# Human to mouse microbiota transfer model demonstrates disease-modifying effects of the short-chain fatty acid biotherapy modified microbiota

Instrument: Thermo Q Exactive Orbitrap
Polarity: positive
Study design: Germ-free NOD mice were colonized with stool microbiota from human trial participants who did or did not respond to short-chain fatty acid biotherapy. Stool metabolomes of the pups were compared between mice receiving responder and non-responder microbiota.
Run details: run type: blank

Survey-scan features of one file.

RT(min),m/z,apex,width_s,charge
13.10,174.086,4.6e5,22,-
13.19,208.182,2.5e6,100,-
13.21,128.082,6.0e5,79,-
13.24,172.068,4.4e6,21,-
13.24,290.210,1.2e6,21,-
13.28,128.945,4.6e5,34,-
13.41,96.957,5.3e5,210,-
13.42,172.120,2.4e6,75,1
13.42,137.984,5.0e5,237,-
13.58,217.069,6.7e5,15,-
13.78,145.109,3.5e6,68,-
13.85,320.172,2.4e6,119,-
13.86,112.087,1.9e6,90,1
13.94,186.074,6.9e5,244,-
13.96,290.210,1.1e6,21,-
14.08,131.101,9.0e5,69,-
14.16,258.109,5.6e5,110,-
14.20,130.098,1.4e7,79,-
14.20,268.894,8.1e5,195,-
14.29,147.588,1.1e6,44,-
14.31,146.082,2.5e6,441,-
14.32,285.124,2.0e6,173,1
14.32,294.168,6.7e5,97,-
14.50,94.062,8.4e5,6,-
14.53,125.076,8.3e6,18,-
14.55,107.066,7.3e5,20,-
14.58,162.077,2.2e6,289,-
14.59,156.077,6.1e5,41,-
14.59,132.077,5.1e5,16,-
14.61,165.089,1.4e7,21,-
14.64,118.080,1.1e6,20,-
14.66,180.087,1.6e6,256,-
14.66,164.092,6.3e5,31,-
14.67,266.124,1.0e6,133,-
14.80,94.062,1.0e7,15,-
14.88,154.075,8.3e6,16,-
14.96,303.069,8.1e5,35,-
14.98,255.135,1.9e6,508,-
15.06,154.088,3.9e7,15,-
15.06,153.084,2.4e6,15,-
15.06,153.091,1.1e6,16,-
15.06,152.081,6.7e5,13,-
15.06,176.070,5.9e5,15,-
15.07,136.064,1.4e7,16,-
15.07,135.061,1.0e6,15,-
15.07,89.055,6.4e5,16,-
15.07,192.044,5.5e5,13,-
15.17,250.892,4.8e5,50,-
15.20,218.896,5.4e5,55,-
15.22,184.074,6.0e5,57,-
15.25,184.921,4.9e5,55,-
15.27,139.056,2.0e6,17,-
15.41,139.069,3.1e6,14,-
15.43,122.082,1.9e6,18,-
15.44,130.159,2.3e6,58,-
15.49,144.928,2.7e6,80,-
15.57,267.114,1.5e6,164,-
15.57,199.120,5.0e5,82,-
15.73,200.895,6.0e5,91,-
15.81,246.128,6.5e6,105,2
15.86,204.099,2.9e6,116,-
15.86,282.840,5.8e5,83,-
15.97,110.057,1.6e6,13,-
16.03,96.928,5.7e5,16,-
16.04,288.094,7.0e6,115,1
16.09,491.248,3.5e6,119,-
16.22,492.251,9.1e5,112,-
16.29,247.126,5.2e5,94,-
16.33,146.166,2.3e6,521,-
16.33,236.176,1.6e6,551,-
16.50,251.055,7.1e5,101,-
16.59,194.878,1.5e6,80,-
16.61,326.050,8.2e5,77,1
16.64,96.928,1.9e6,59,-
16.65,298.814,1.1e6,77,-
16.65,338.833,6.6e5,46,-
16.67,314.788,1.1e6,48,-
16.67,243.981,7.4e5,81,-
16.68,94.930,1.1e7,61,-
16.68,250.052,7.9e6,108,-
16.68,376.789,9.0e5,47,-
16.68,112.931,7.0e5,99,-
16.70,176.876,2.1e7,52,-
16.70,178.874,4.5e6,51,1
16.70,359.238,2.3e6,74,-
16.70,232.842,1.5e6,44,-
16.70,162.900,1.3e6,83,-
16.70,260.858,5.1e5,68,-
16.72,198.924,5.1e5,73,-
16.72,153.958,4.7e5,97,-
16.73,250.844,7.4e5,71,-
16.73,360.815,4.7e5,66,-
16.75,160.902,8.0e6,89,-
16.75,276.832,1.5e6,47,-
16.75,138.920,1.0e6,59,-
16.78,216.869,1.5e6,72,-
16.82,359.740,1.0e6,73,-
16.87,247.142,7.5e5,95,-
16.87,411.190,5.6e5,64,-
16.93,491.300,1.1e6,58,-
16.93,717.469,8.5e5,11,1
16.96,252.049,8.5e5,101,-
16.98,188.176,2.4e6,380,-
17.33,102.128,7.1e5,27,-
17.44,102.128,4.8e5,12,-
17.48,234.870,4.8e5,149,-
17.56,160.076,8.0e5,97,-
17.67,89.108,5.0e5,242,-
17.72,178.904,7.0e5,52,-
17.90,218.896,6.2e5,47,-
18.09,285.242,4.9e5,198,-
18.11,271.093,7.6e5,450,-
18.14,96.958,5.1e5,105,-
18.17,128.954,2.3e6,55,-
18.19,89.108,6.4e5,99,-
18.22,268.894,5.2e5,43,-
18.24,116.082,6.1e6,56,-
18.74,262.889,6.1e5,30,-
18.84,142.939,1.1e6,52,-
18.85,106.087,1.5e6,33,-
18.87,218.975,5.5e5,40,-
18.90,164.921,9.1e5,87,-
18.95,204.914,4.6e5,103,-
19.46,96.957,5.7e5,9,-
19.64,268.894,5.8e5,249,-
19.75,96.958,5.4e5,25,-
19.80,157.170,4.1e6,184,-
19.95,89.108,6.3e5,28,-
19.95,96.957,5.8e5,7,-
20.15,254.187,7.6e5,287,-
20.17,96.957,6.0e5,10,-
20.25,89.107,6.5e5,7,-
20.27,89.071,6.1e5,50,-
20.38,96.957,6.0e5,7,-
20.49,89.108,6.9e5,20,1
20.54,296.198,7.7e5,417,-
20.67,202.922,1.0e6,347,-
20.67,89.071,7.2e5,38,-
20.85,89.108,7.7e5,29,-
20.91,164.067,5.7e5,381,-
21.04,162.930,1.1e6,487,-
21.09,96.958,6.9e5,43,-
21.12,137.984,5.5e5,550,-
21.14,309.166,8.7e5,37,-
21.22,123.041,3.0e6,521,-
21.22,166.090,9.2e5,462,-
21.22,89.071,6.8e5,78,-
21.31,272.197,8.9e5,199,-
21.38,125.038,4.7e5,446,-
21.51,156.150,9.0e5,222,-
21.52,97.992,4.3e6,271,-
21.59,319.163,8.2e5,22,-
21.75,139.018,3.4e6,589,-
22.06,141.051,6.3e5,485,-
22.23,155.127,1.4e6,15,-
23.51,184.124,5.3e5,23,-
23.53,184.131,8.0e5,21,-
23.54,185.128,2.2e7,23,1
24.60,212.057,4.9e5,13,-
25.26,212.130,6.4e5,13,-
25.80,212.079,6.2e5,163,-
26.10,212.129,5.1e5,14,-
26.28,97.992,4.6e6,311,-
26.30,130.933,6.6e5,333,-
26.51,212.062,4.7e5,18,-
26.54,212.129,5.1e5,10,-
26.59,96.957,7.9e5,341,-
26.94,250.052,9.7e5,194,1
27.04,212.130,4.8e5,15,-
27.07,234.078,4.4e6,236,1
27.07,140.997,8.8e5,137,-
27.07,212.123,5.1e5,15,-
27.09,317.173,3.5e6,8,1
27.09,333.147,1.0e6,8,1
27.10,137.060,5.3e5,10,-
27.10,139.051,5.3e5,10,-
27.10,299.162,5.1e5,8,1
27.12,165.055,3.1e6,10,1
27.12,161.097,2.4e6,12,1
27.12,183.066,2.4e6,10,1
27.12,221.118,1.7e6,10,1
27.12,277.180,1.5e6,9,1
27.12,203.107,1.2e6,10,1
27.12,208.992,5.3e5,8,-
27.13,294.207,1.6e6,11,1
27.13,312.217,1.5e6,10,1
27.13,296.223,1.5e6,8,1
27.13,104.071,1.3e6,18,-
27.13,123.044,8.2e5,10,-
27.13,212.074,8.2e5,84,-
27.13,212.079,7.1e5,29,-
27.15,196.955,2.0e6,8,-
27.15,212.117,7.8e5,169,-
27.16,274.932,1.4e6,7,-
27.16,126.103,6.0e5,9,-
27.18,212.096,9.8e7,200,1
27.18,171.113,3.0e6,91,1
27.18,102.092,2.2e6,12,1
27.18,269.977,7.6e5,6,-
27.18,103.087,7.1e5,11,-
27.18,101.071,6.5e5,9,-
27.19,313.984,9.1e5,7,-
27.21,276.162,5.9e5,8,-
27.21,318.939,4.7e5,10,-
27.23,214.101,7.9e5,178,-
27.23,349.767,6.0e5,26,-
27.24,212.068,4.7e5,9,-
27.27,349.265,1.3e6,23,-
27.27,271.227,4.7e5,26,-
27.30,194.118,2.1e6,39,-
27.30,356.255,6.0e5,6,-
27.32,195.102,5.3e5,110,-
27.33,130.123,6.4e5,20,-
27.35,199.170,1.1e6,30,-
27.37,462.352,1.5e6,19,1
27.37,254.175,1.0e6,28,-
27.37,242.176,5.0e5,21,-
27.38,119.082,8.5e5,5,-
27.38,280.163,5.4e5,29,-
27.38,361.184,5.1e5,24,-
27.38,167.107,4.6e5,14,-
27.40,194.085,9.1e5,30,-
27.40,116.107,6.3e5,22,-
27.40,201.185,5.9e5,14,-
27.41,144.139,3.5e6,18,1
27.41,249.206,7.7e5,27,-
27.41,235.170,7.0e5,26,-
27.41,353.207,6.6e5,34,-
27.41,290.187,6.5e5,16,-
27.41,117.070,5.8e5,6,-
27.41,117.091,5.7e5,23,-
27.41,449.913,5.6e5,18,-
27.41,432.887,5.5e5,14,-
27.41,196.170,5.3e5,12,-
27.41,129.128,4.8e5,13,-
27.41,244.228,4.7e5,14,-
27.43,149.024,4.6e6,30,-
27.43,228.196,4.2e6,27,1
27.43,278.213,3.3e6,27,1
27.43,172.134,2.7e6,39,-
27.43,238.144,1.3e6,28,-
27.43,295.238,9.3e5,20,-
27.43,224.165,7.7e5,24,-
27.43,226.180,6.1e5,29,-
27.43,177.128,5.7e5,39,-
27.43,217.181,5.6e5,18,-
27.43,447.916,5.3e5,22,-
27.43,274.181,5.2e5,22,-
27.43,352.307,5.1e5,15,-
27.43,236.165,4.7e5,12,-
27.44,177.055,4.0e6,21,1
27.44,192.139,1.4e6,21,-
27.44,272.259,1.4e6,21,-
27.44,393.312,1.3e6,18,1
27.44,338.342,1.0e6,23,-
27.44,379.238,6.2e5,20,-
27.44,228.150,6.1e5,18,-
27.44,543.097,5.5e5,7,-
27.46,239.128,1.1e7,23,1
27.46,158.154,5.3e6,18,-
27.46,279.159,3.3e6,27,-
27.46,340.217,2.6e6,61,-
27.46,171.150,1.1e6,24,-
27.46,304.249,1.1e6,24,-
27.46,208.170,9.3e5,21,-
27.46,212.165,9.1e5,30,-
27.46,227.152,8.8e5,12,-
27.46,213.178,6.5e5,28,-
27.46,310.201,6.1e5,20,-
27.46,222.113,5.9e5,32,-
27.46,198.186,5.7e5,26,-
27.46,371.328,5.1e5,14,-
27.47,163.076,8.7e6,25,1
27.47,497.338,4.1e6,27,1
27.47,223.097,3.6e6,23,-
27.47,222.149,3.1e6,22,-
27.47,360.181,2.7e6,24,-
27.47,172.170,2.4e6,16,-
27.47,343.154,2.3e6,24,1
27.47,234.186,1.7e6,17,-
27.47,207.160,1.3e6,24,-
27.47,343.295,1.3e6,18,-
27.47,201.205,8.8e5,17,-
27.47,253.180,8.7e5,20,-
27.47,329.006,7.6e5,24,-
27.47,142.123,7.4e5,24,-
27.47,129.102,7.0e5,19,-
27.47,453.430,6.5e5,15,-
27.47,292.191,6.1e5,24,-
27.47,280.264,6.0e5,18,-
27.47,191.165,5.8e5,13,-
27.47,286.201,5.6e5,12,-
27.47,430.888,5.3e5,24,-
27.47,197.154,5.3e5,11,-
27.47,216.233,5.0e5,12,-
27.47,183.175,4.6e5,27,-
27.49,276.196,4.7e7,28,1
27.49,220.134,2.2e6,25,-
27.49,238.181,1.5e6,20,-
27.49,209.165,1.5e6,28,-
27.49,234.134,1.1e6,39,-
27.49,197.129,1.1e6,26,-
27.49,194.155,1.0e6,19,-
27.49,327.009,8.2e5,14,-
27.49,248.165,7.2e5,21,-
27.49,216.196,6.5e5,13,-
27.49,187.145,6.0e5,24,-
27.49,261.160,5.6e5,15,-
27.49,232.181,5.3e5,15,-
27.50,227.176,1.1e8,67,-
27.50,400.245,4.1e6,37,-
27.50,453.278,1.6e6,62,-
27.50,253.192,1.3e6,26,-
27.50,123.056,1.2e6,34,-
27.50,229.182,1.2e6,27,-
27.50,340.718,1.0e6,62,-
27.50,210.186,8.7e5,22,-
27.50,247.181,7.3e5,17,-
27.50,271.202,6.5e5,17,-
27.50,105.034,6.1e5,25,-
27.50,156.113,5.9e5,23,-
27.50,159.113,5.7e5,12,-
27.50,156.139,5.5e5,29,-
27.50,252.159,5.5e5,24,-
27.50,255.208,4.8e5,22,-
27.50,209.155,4.8e5,28,-
27.52,470.371,3.8e7,65,-
27.52,200.202,7.5e6,18,-
27.52,383.218,2.9e6,33,1
27.52,475.326,2.2e6,30,-
27.52,228.232,1.7e6,23,-
27.52,365.207,1.2e6,19,-
27.52,275.176,1.2e6,24,-
27.52,343.307,1.1e6,21,-
27.52,243.207,9.4e5,26,-
27.52,214.181,8.5e5,22,-
27.52,462.851,8.2e5,13,-
27.52,182.118,6.4e5,26,-
27.52,259.169,6.1e5,29,-
27.52,224.186,5.3e5,24,-
27.53,453.344,2.1e8,66,1
27.53,316.189,1.7e6,18,-
27.53,155.118,1.3e6,25,-
27.53,256.155,1.2e6,24,-
27.53,215.176,1.0e6,32,-
27.53,149.118,9.5e5,24,-
27.53,166.087,7.9e5,31,-
27.53,186.186,7.6e5,17,-
27.53,173.165,5.6e5,28,-
27.53,435.333,5.2e5,15,-
27.53,399.252,4.6e5,19,-
27.53,461.856,4.6e5,15,-
27.55,453.846,6.8e6,62,-
27.55,100.076,1.1e6,21,-
27.55,348.257,7.4e5,24,-
27.55,113.335,6.5e5,62,-
27.55,370.234,6.4e5,28,-
27.55,223.153,6.4e5,18,-
27.55,337.199,6.3e5,29,-
27.55,223.181,5.9e5,7,-
27.55,97.684,5.7e5,29,-
27.55,163.133,5.5e5,24,-
27.56,114.092,1.8e6,33,-
27.56,453.397,1.2e6,58,-
27.56,119.082,1.0e6,8,-
27.56,453.240,7.9e5,14,-
27.56,154.123,6.5e5,22,-
27.56,227.140,6.0e5,11,-
27.56,143.040,5.7e5,28,-
27.56,270.244,5.6e5,19,-
27.56,214.217,4.9e5,13,-
27.56,100.109,4.7e5,22,-
27.56,250.119,4.5e5,6,-
27.58,228.179,1.3e7,41,-
27.58,471.374,1.1e7,65,1
27.58,85.064,1.2e6,40,-
27.58,401.248,1.2e6,18,-
27.58,195.124,8.5e5,22,-
27.58,313.176,8.1e5,32,-
27.58,156.102,6.4e5,22,-
27.59,453.292,1.4e6,49,-
27.59,155.107,6.3e5,35,-
27.59,256.264,6.1e5,21,-
27.59,170.118,6.0e5,21,-
27.59,150.027,4.6e5,23,-
27.61,340.260,3.7e8,66,2
27.61,696.539,8.7e6,62,-
27.61,476.329,6.9e5,42,-
27.61,202.217,6.4e5,29,-
27.61,200.075,5.7e5,20,-
27.63,276.728,5.7e6,78,-
27.63,236.074,8.3e5,21,-
27.63,227.213,7.8e5,18,-
27.63,250.180,4.6e5,17,-
27.64,679.512,6.7e7,62,1
27.64,351.251,4.4e6,61,2
27.64,701.495,2.9e6,46,1
27.64,217.108,1.9e6,61,-
27.64,340.204,1.9e6,13,-
27.64,453.410,1.5e6,61,-
